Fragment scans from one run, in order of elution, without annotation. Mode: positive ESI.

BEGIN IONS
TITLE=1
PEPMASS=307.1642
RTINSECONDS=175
85.025 11
107.089 11
111.119 14
112.124 12
113.057 9
114.063 11
116.015 22
144.010 12
151.067 10
162.021 100
163.024 18
172.984 9
187.116 12
195.062 13
198.133 10
227.171 18
247.016 10
289.136 14
290.141 93
291.146 23
292.043 14
305.143 12
END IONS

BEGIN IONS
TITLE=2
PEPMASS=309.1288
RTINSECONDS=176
91.054 6
98.976 7
127.074 6
135.004 10
144.009 6
145.046 6
157.126 6
162.019 23
162.092 7
163.024 9
174.804 7
181.045 11
209.124 6
209.159 6
211.136 6
251.174 6
273.101 6
290.056 7
290.110 6
290.139 12
293.143 6
309.133 100
END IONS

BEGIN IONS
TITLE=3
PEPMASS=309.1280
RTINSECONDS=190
109.101 3
149.091 4
156.017 3
159.122 3
169.085 4
174.967 3
181.132 3
191.044 4
198.111 3
199.123 5
211.116 5
218.123 4
249.146 4
251.111 4
257.149 4
268.200 4
288.149 5
290.188 3
291.115 5
293.174 3
307.149 22
309.130 100
END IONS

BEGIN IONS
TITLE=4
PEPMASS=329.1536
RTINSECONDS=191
99.044 3
123.078 3
125.059 3
129.066 3
149.058 5
151.113 4
180.040 3
189.091 3
211.077 6
215.090 3
225.063 3
227.159 3
243.122 3
248.169 4
269.122 4
292.199 3
294.116 4
299.158 4
310.110 4
311.126 12
312.128 5
329.157 100
END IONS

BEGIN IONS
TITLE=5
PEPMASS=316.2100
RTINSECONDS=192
97.036 19
99.081 27
101.063 16
105.071 14
107.049 28
124.039 21
144.102 15
149.058 65
150.062 21
174.102 26
176.117 15
187.114 18
188.107 15
205.166 15
225.091 21
237.088 16
241.142 19
261.124 19
263.111 16
270.187 15
301.143 16
316.210 100
END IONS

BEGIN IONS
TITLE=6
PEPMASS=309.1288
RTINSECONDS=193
109.061 5
113.059 11
117.092 6
127.075 12
151.098 6
163.111 5
183.118 5
193.155 6
201.101 5
211.150 6
214.045 5
223.027 6
225.083 9
229.138 8
233.150 7
236.035 6
245.098 6
246.153 5
291.213 5
292.142 7
307.160 6
309.131 100
END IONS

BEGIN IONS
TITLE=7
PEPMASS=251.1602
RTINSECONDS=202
85.029 22
127.071 16
153.127 16
165.115 20
192.077 18
192.116 18
193.122 10
206.125 15
211.090 19
213.789 4
215.095 11
217.113 24
233.117 24
235.100 16
235.131 14
235.164 23
251.161 100
END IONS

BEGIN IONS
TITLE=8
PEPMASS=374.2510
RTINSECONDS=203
85.029 10
93.066 4
104.111 4
130.086 4
135.080 5
135.119 5
168.065 5
168.143 5
171.137 6
179.068 4
199.129 4
217.171 5
253.106 4
259.152 5
297.175 6
299.181 5
311.053 5
339.182 10
341.237 6
355.214 5
359.230 5
374.254 100
END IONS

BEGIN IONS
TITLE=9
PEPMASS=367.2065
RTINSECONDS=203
111.046 8
121.106 9
123.037 8
163.092 9
178.076 9
229.111 10
245.188 9
248.115 8
251.070 9
251.126 42
251.165 8
266.094 9
293.133 11
295.141 10
309.165 16
309.258 9
310.162 8
349.195 11
351.178 10
365.147 12
365.195 21
367.208 100
END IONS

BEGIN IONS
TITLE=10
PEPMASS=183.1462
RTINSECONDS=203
95.073 20
97.973 25
109.061 6
124.052 39
131.064 24
132.970 39
137.096 28
137.143 23
141.958 18
142.068 29
143.109 20
143.961 18
143.997 13
148.959 20
156.136 76
157.153 26
160.970 13
162.005 17
164.109 23
165.102 30
167.091 19
183.148 100
END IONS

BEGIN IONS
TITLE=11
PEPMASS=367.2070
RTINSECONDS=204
99.041 8
109.065 8
113.021 12
151.076 9
153.088 13
156.093 9
163.069 9
184.102 10
187.149 11
197.088 10
211.069 9
231.141 10
249.106 17
251.125 19
252.130 11
262.119 11
309.128 9
345.130 9
349.276 10
365.192 35
365.230 12
367.210 100
END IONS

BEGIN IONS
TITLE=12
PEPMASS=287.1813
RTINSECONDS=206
81.069 8
82.944 6
85.051 6
109.061 6
110.060 7
113.061 59
113.093 7
135.080 7
137.029 9
139.095 9
145.104 8
147.074 9
161.127 9
181.005 8
213.162 9
223.149 6
227.126 6
267.144 6
269.192 6
271.044 7
271.154 7
287.182 100
END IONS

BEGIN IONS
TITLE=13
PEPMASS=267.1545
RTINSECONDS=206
93.070 13
105.029 11
145.105 9
152.086 9
152.138 9
161.044 9
165.090 9
167.073 15
173.096 10
183.139 12
189.127 10
191.110 12
191.143 10
195.120 9
211.101 10
221.201 10
249.104 12
249.154 17
250.114 10
251.180 20
258.121 9
267.157 100
END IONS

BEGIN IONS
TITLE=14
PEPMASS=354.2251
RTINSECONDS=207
85.067 4
91.052 3
104.105 3
125.097 3
141.056 3
144.103 3
151.108 3
177.033 4
189.133 5
193.078 3
193.121 39
194.120 5
211.131 40
212.136 6
212.190 3
225.084 4
285.084 3
293.188 5
317.220 4
336.973 4
352.226 6
354.225 100
END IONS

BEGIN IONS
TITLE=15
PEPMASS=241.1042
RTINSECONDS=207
81.071 13
99.069 18
108.082 13
111.080 15
154.124 17
155.132 16
163.113 13
165.049 13
167.104 13
194.089 12
197.005 13
205.117 11
207.144 13
221.104 14
222.151 37
223.128 12
224.129 11
225.137 15
233.071 15
234.100 17
241.102 100
END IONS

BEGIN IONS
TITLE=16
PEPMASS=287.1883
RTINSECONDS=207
85.029 27
101.063 24
105.068 24
113.060 100
121.069 23
131.089 19
152.082 23
163.097 29
170.044 22
185.131 21
187.103 25
213.167 35
215.183 27
218.061 25
231.147 24
251.174 34
259.081 21
259.202 27
269.189 21
270.150 25
270.176 24
271.133 21
END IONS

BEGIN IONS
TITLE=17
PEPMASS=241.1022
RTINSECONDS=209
95.086 8
99.045 12
111.043 11
111.086 13
112.112 8
139.113 15
151.115 9
163.059 18
166.115 8
167.089 12
173.127 13
178.051 12
189.099 12
207.075 11
207.137 12
214.159 12
222.147 12
223.065 9
223.164 9
223.205 16
225.077 12
241.104 100
END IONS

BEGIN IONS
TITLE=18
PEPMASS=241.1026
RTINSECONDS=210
93.077 11
98.974 13
99.012 13
123.084 15
123.133 15
125.097 12
133.101 10
166.063 11
167.068 12
173.991 9
179.111 13
183.104 10
189.094 18
207.133 13
209.106 16
223.128 11
223.164 10
223.265 12
224.131 9
225.113 11
225.150 10
241.105 100
END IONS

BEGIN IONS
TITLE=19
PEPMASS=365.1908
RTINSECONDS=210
89.058 23
99.043 19
112.108 19
116.080 20
161.094 17
161.130 20
165.087 18
167.068 37
175.135 17
193.124 19
201.107 20
217.153 19
225.107 22
225.149 17
269.127 17
283.120 17
291.195 19
301.096 17
311.208 19
320.160 17
363.178 46
365.191 100
END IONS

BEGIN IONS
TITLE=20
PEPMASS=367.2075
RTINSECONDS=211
109.105 17
135.112 17
150.058 22
151.041 29
159.119 20
181.090 18
184.078 29
219.136 18
226.092 17
270.161 19
299.058 22
313.197 18
334.875 18
347.236 20
349.185 25
350.194 17
350.222 19
351.154 23
365.101 22
365.162 18
365.200 50
367.210 100
END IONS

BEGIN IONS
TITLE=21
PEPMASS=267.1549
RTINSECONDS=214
97.099 9
99.051 7
109.057 8
121.063 8
122.027 9
123.111 13
125.097 11
135.099 12
153.021 8
166.056 11
191.025 9
192.089 10
193.086 8
209.115 10
211.133 11
225.090 9
231.105 8
231.142 10
233.108 8
251.089 10
251.165 14
267.156 100
END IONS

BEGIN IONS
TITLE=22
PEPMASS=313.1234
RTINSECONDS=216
107.045 15
117.093 26
118.095 15
125.097 24
141.083 15
149.010 15
149.057 33
151.040 13
159.109 16
161.120 16
167.105 13
169.082 13
209.121 17
225.042 19
234.124 17
235.161 13
256.100 15
275.132 13
291.138 13
293.211 15
311.108 14
313.125 100
END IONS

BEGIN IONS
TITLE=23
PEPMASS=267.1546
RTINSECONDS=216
95.084 22
99.077 17
135.096 24
137.096 27
148.061 22
150.092 28
151.111 17
158.976 24
183.102 24
188.118 24
192.180 20
195.100 18
205.120 29
205.166 20
213.085 24
223.084 21
231.099 22
249.124 21
249.199 32
251.092 21
251.131 26
267.156 100
END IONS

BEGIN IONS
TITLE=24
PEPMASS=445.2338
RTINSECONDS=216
135.078 17
147.101 18
161.132 20
167.110 16
170.113 16
179.146 19
185.136 17
202.105 22
207.142 17
213.129 18
227.125 15
235.140 16
245.070 21
247.172 16
270.075 16
304.159 15
322.187 15
331.134 97
350.091 16
411.242 21
443.286 16
445.236 100
END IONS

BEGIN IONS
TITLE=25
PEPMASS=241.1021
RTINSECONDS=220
85.063 12
99.046 14
113.061 13
123.080 12
133.002 12
133.103 9
137.088 11
143.096 14
145.098 10
155.108 10
163.041 10
184.078 12
191.139 13
203.079 21
205.122 12
208.085 10
209.156 12
223.137 12
224.134 11
227.119 9
231.098 11
241.102 100
END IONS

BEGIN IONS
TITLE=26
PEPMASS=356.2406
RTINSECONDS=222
83.053 10
99.080 10
121.100 9
139.071 8
149.134 12
162.024 12
167.142 22
170.837 8
179.046 19
179.067 8
181.029 8
183.066 8
184.072 17
186.080 8
195.139 8
199.115 9
213.146 11
235.069 8
297.164 8
336.227 8
337.208 8
356.242 100
END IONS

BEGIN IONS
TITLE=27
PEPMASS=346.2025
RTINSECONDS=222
85.039 28
93.071 29
99.083 25
113.084 25
119.083 30
121.104 25
155.106 31
162.032 35
165.130 27
170.114 24
187.048 29
195.176 43
210.121 31
221.109 25
225.154 30
225.188 49
249.186 26
255.172 25
312.226 25
327.225 33
344.179 28
346.203 100
END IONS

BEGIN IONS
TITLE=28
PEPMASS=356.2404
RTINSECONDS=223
85.031 12
95.084 9
99.084 9
139.078 10
158.100 9
162.021 12
177.125 9
179.049 31
184.071 67
184.129 9
194.133 8
223.137 9
236.081 10
258.118 10
259.103 10
259.115 9
287.141 9
307.086 10
334.145 10
337.163 8
354.231 9
356.244 100
END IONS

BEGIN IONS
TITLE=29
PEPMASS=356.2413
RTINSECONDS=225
76.020 14
90.027 13
93.070 13
95.090 13
108.078 12
116.019 14
121.108 12
144.007 13
155.113 16
169.092 13
173.086 13
177.040 13
179.048 39
179.145 12
180.039 12
184.050 18
184.072 100
254.210 13
256.214 19
268.165 18
354.235 13
356.240 32
END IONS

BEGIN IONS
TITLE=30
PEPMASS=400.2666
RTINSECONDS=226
95.077 4
115.105 6
139.078 5
145.049 4
151.146 6
163.150 4
164.142 4
173.096 4
181.080 4
193.155 4
195.083 4
197.153 5
231.120 4
263.065 4
265.139 4
324.186 4
330.113 5
341.188 5
349.205 4
362.199 4
384.148 4
400.268 100
END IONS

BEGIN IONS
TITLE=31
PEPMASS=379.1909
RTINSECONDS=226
81.076 15
91.048 11
107.086 30
119.084 19
121.100 15
133.098 47
135.116 24
145.103 13
157.098 33
157.178 12
159.117 31
161.132 13
175.150 19
188.155 17
211.159 13
217.192 12
239.182 12
281.226 60
282.224 19
339.231 23
357.255 12
379.194 100
END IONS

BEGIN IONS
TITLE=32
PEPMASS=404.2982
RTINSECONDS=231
85.028 5
86.033 3
103.038 3
111.069 4
135.124 4
145.050 5
157.049 3
160.080 3
181.158 4
189.092 4
189.123 3
213.113 8
218.106 3
227.127 4
231.119 4
237.065 4
239.127 3
243.117 7
387.210 5
388.201 3
402.282 7
404.300 100
END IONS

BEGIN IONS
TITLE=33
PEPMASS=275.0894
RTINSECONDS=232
105.017 47
121.111 19
130.976 16
148.988 100
157.023 21
157.049 60
166.997 20
202.167 21
203.093 20
203.185 23
210.130 18
217.083 19
221.160 24
227.090 18
241.151 20
242.151 18
255.214 18
257.223 37
257.265 32
268.135 27
273.216 18
275.093 18
END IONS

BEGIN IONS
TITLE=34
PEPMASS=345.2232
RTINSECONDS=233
111.082 4
113.058 8
113.131 4
125.061 3
139.079 4
149.122 5
154.097 3
164.078 4
173.031 4
175.109 4
183.070 4
183.145 4
205.117 3
205.166 3
215.087 3
219.089 3
309.206 7
309.233 4
310.197 4
326.135 3
329.181 4
345.224 100
END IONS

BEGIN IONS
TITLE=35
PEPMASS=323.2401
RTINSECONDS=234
101.095 20
117.090 17
131.107 100
131.150 16
132.111 16
147.137 15
154.092 16
159.106 16
169.085 15
175.149 20
188.118 16
189.147 33
221.172 16
222.153 25
235.125 17
248.194 15
249.076 16
251.202 15
265.195 16
307.157 16
307.187 20
323.244 47
END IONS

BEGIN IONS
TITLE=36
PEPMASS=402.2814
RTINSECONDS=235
81.073 16
84.091 20
99.041 19
123.089 19
133.090 17
150.101 15
151.079 16
161.062 18
164.152 18
172.129 20
176.810 18
182.090 17
191.146 16
204.077 27
225.078 18
325.200 20
339.221 17
350.221 17
383.228 20
385.242 19
387.200 29
402.285 100
END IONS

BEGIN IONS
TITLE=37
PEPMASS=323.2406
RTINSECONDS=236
99.043 22
113.049 22
117.092 20
121.063 19
127.055 20
131.084 20
131.107 100
139.109 26
155.085 17
159.076 17
161.094 23
163.108 21
165.131 18
168.100 20
181.126 19
189.145 39
243.081 24
289.120 20
305.201 21
307.073 22
307.188 35
307.235 18
END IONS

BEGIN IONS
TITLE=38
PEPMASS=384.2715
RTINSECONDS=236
91.050 6
95.086 12
99.042 15
107.085 11
109.102 6
121.100 15
125.062 6
127.112 6
149.090 7
161.131 8
163.169 6
185.117 6
187.150 6
199.088 6
253.195 11
271.201 9
294.090 6
311.071 6
347.224 6
369.134 7
369.174 8
384.270 100
END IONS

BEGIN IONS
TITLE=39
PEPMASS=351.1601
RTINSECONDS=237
101.057 19
109.105 25
143.085 18
150.053 15
157.097 25
159.149 18
162.018 16
172.110 15
198.127 16
199.146 17
211.100 17
213.126 16
224.132 15
236.173 25
241.136 18
253.195 100
254.194 18
271.209 15
275.076 16
334.186 16
349.194 51
351.163 36
END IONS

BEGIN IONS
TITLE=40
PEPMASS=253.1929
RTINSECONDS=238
95.086 23
99.045 21
107.088 19
108.088 21
123.078 24
127.075 27
141.089 30
155.105 20
157.099 21
159.115 21
165.072 27
169.100 22
171.114 24
183.114 31
185.128 21
191.107 22
193.083 20
197.130 40
199.146 20
211.148 43
217.163 21
253.192 100
END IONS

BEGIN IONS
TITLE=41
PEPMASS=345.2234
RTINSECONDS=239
99.077 47
107.101 69
113.059 100
130.054 58
147.074 51
155.110 61
177.051 54
177.099 47
177.155 47
187.109 47
189.157 47
193.125 49
197.156 49
198.155 49
211.162 53
249.179 59
267.190 63
268.118 76
290.265 47
309.207 49
326.196 54
343.231 73
END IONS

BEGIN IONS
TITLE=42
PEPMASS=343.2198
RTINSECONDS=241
96.091 37
99.045 39
102.054 37
104.095 41
109.066 53
127.108 51
129.070 44
130.052 38
147.079 47
155.145 53
184.076 38
193.117 44
197.160 73
214.180 61
221.113 39
240.076 43
277.181 38
325.216 54
326.206 51
327.193 61
341.157 43
343.223 100
END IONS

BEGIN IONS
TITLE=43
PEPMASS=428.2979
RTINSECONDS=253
85.027 10
91.052 13
97.101 23
99.083 13
143.114 12
144.102 17
145.047 10
163.145 15
165.056 14
189.165 17
205.117 12
219.210 13
232.211 12
243.116 12
255.215 11
285.175 12
395.250 14
395.305 11
408.242 10
409.205 12
413.219 12
428.299 100
END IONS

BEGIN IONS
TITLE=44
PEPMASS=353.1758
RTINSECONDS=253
86.097 24
95.084 23
105.070 24
108.847 21
131.085 25
149.059 22
163.074 38
163.113 20
193.116 20
207.147 21
211.119 25
239.087 21
253.192 25
266.123 27
276.094 23
299.250 26
315.113 23
336.220 25
351.133 26
351.176 21
351.209 28
353.173 100
END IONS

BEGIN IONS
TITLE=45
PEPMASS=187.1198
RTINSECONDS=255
98.023 32
103.944 24
113.057 29
163.021 15
169.126 13
187.123 100
END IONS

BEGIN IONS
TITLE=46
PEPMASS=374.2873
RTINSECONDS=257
85.029 12
85.049 4
85.065 5
86.029 5
95.084 9
99.043 5
107.101 5
121.102 5
125.096 5
157.061 6
157.094 5
177.165 9
184.100 5
185.120 7
195.173 7
213.180 7
241.120 5
249.186 4
258.089 6
328.094 7
372.270 11
374.289 100
END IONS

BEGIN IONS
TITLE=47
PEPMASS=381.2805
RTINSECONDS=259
85.028 18
95.085 12
113.059 15
113.097 34
117.093 20
131.107 100
133.102 23
159.116 14
161.131 12
173.135 14
187.145 15
189.152 27
191.184 12
205.159 49
223.167 26
267.206 16
283.202 20
283.238 25
284.241 24
325.208 16
363.217 16
381.283 40
END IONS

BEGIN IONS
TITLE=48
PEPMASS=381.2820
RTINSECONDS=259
95.088 14
100.991 12
101.093 15
107.088 17
119.064 13
123.045 13
131.105 100
132.115 22
133.100 35
134.105 19
147.099 14
150.138 19
165.057 13
165.172 14
177.166 13
189.148 59
223.171 15
269.098 13
277.131 14
343.232 16
345.160 13
379.175 14
END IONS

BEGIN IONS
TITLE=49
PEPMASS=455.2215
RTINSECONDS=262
102.087 24
107.087 18
109.062 21
121.102 19
131.090 24
145.046 32
163.115 20
175.146 20
191.126 22
203.141 18
213.158 23
217.195 18
229.124 25
241.198 18
282.063 20
292.142 18
339.145 26
421.176 18
423.246 25
437.220 18
453.294 26
455.219 100
END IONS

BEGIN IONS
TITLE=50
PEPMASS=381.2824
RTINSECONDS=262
99.044 24
109.097 23
113.062 27
117.091 25
123.114 28
131.107 100
133.102 24
134.100 27
137.132 26
147.072 36
149.132 30
179.077 31
189.153 38
205.150 26
227.177 28
233.115 32
245.117 27
283.239 27
284.246 41
309.146 24
365.295 41
379.210 33
END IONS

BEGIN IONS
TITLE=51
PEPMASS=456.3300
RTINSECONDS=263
85.031 29
93.066 6
95.085 11
97.064 7
113.057 6
121.102 6
123.085 7
144.102 7
145.048 9
177.128 6
189.084 6
217.191 6
228.082 7
233.187 6
241.193 10
247.132 6
249.158 6
253.176 7
270.131 6
441.160 6
454.318 21
456.333 100
END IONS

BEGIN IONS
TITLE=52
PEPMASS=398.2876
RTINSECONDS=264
91.065 11
95.086 12
99.080 15
109.103 13
119.081 11
121.100 10
130.086 10
169.093 9
177.128 13
239.182 9
253.144 10
309.069 9
335.213 12
339.216 8
339.669 10
378.254 8
379.227 10
379.296 8
382.289 9
387.183 12
396.268 9
398.292 100
END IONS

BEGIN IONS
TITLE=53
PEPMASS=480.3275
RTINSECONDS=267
93.074 8
101.086 9
107.087 9
117.093 10
129.068 12
133.104 9
139.046 14
153.081 10
161.138 9
163.128 9
175.059 11
175.140 9
233.175 9
241.196 9
268.161 9
291.210 11
444.315 10
459.696 9
465.161 9
465.346 9
478.282 9
480.334 100
END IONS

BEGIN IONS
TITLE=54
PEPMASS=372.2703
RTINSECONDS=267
95.087 18
107.070 8
122.110 8
123.074 11
125.084 10
151.148 11
161.148 7
169.159 12
173.107 8
192.111 7
193.128 8
195.098 8
210.119 8
219.116 8
231.099 8
257.076 8
287.126 11
296.186 8
299.096 9
337.240 13
370.264 9
372.274 100
END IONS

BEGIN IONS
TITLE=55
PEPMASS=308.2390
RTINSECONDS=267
99.081 17
111.076 22
134.103 19
145.106 15
157.131 25
157.153 28
163.117 19
165.064 17
166.958 25
179.802 19
221.128 16
233.172 18
246.056 15
246.103 16
249.149 22
263.075 18
289.178 15
289.217 25
291.218 100
292.201 21
293.167 17
293.226 26
END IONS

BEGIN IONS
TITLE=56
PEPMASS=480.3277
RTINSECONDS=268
135.119 29
149.139 33
163.148 24
165.128 21
173.097 24
175.132 20
190.950 23
207.094 21
210.084 20
235.094 22
241.167 22
245.051 23
268.125 34
298.280 21
319.188 23
357.101 22
445.157 25
461.265 22
461.295 25
478.285 45
478.317 22
480.325 100
END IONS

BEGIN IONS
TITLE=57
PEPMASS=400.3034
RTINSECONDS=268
85.029 13
87.022 13
95.055 10
95.086 12
120.969 9
151.114 11
165.123 13
167.105 9
173.133 9
177.086 9
179.109 10
187.076 10
267.128 10
277.098 9
317.238 9
321.184 9
335.199 9
336.228 9
346.141 10
382.184 10
398.299 11
400.305 100
END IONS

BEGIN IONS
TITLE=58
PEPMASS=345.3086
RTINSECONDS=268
95.090 16
153.093 23
157.121 22
162.107 20
163.108 19
167.156 23
197.117 22
199.099 16
200.134 16
204.078 17
225.114 17
240.231 100
240.271 21
241.237 36
242.241 21
251.124 16
253.078 18
282.110 24
310.166 19
327.178 23
327.219 39
345.310 97
END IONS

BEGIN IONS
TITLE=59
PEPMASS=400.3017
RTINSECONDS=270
85.025 10
97.062 10
107.089 8
138.978 9
139.845 9
147.112 8
157.086 8
159.106 8
178.166 7
204.115 7
229.108 9
240.230 7
298.132 9
322.155 7
336.115 7
355.117 9
368.152 8
381.184 8
381.235 8
385.301 9
398.225 7
400.306 100
END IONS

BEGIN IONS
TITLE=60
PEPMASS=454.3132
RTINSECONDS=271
86.034 9
99.080 9
113.061 16
119.090 10
123.082 9
131.078 11
143.109 9
177.163 9
183.137 9
198.074 11
233.068 11
237.074 9
251.201 14
257.165 9
266.195 10
309.153 10
326.674 10
334.142 11
390.183 10
439.219 12
452.295 15
454.319 100
END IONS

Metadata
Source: Homo sapiens
Acquired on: maXis
Clinical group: healthy
Material: skin swab, armpit
Time: Week 3
Method: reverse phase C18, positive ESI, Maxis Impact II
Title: Lululemon clothes study
Keywords: clothes, beauty
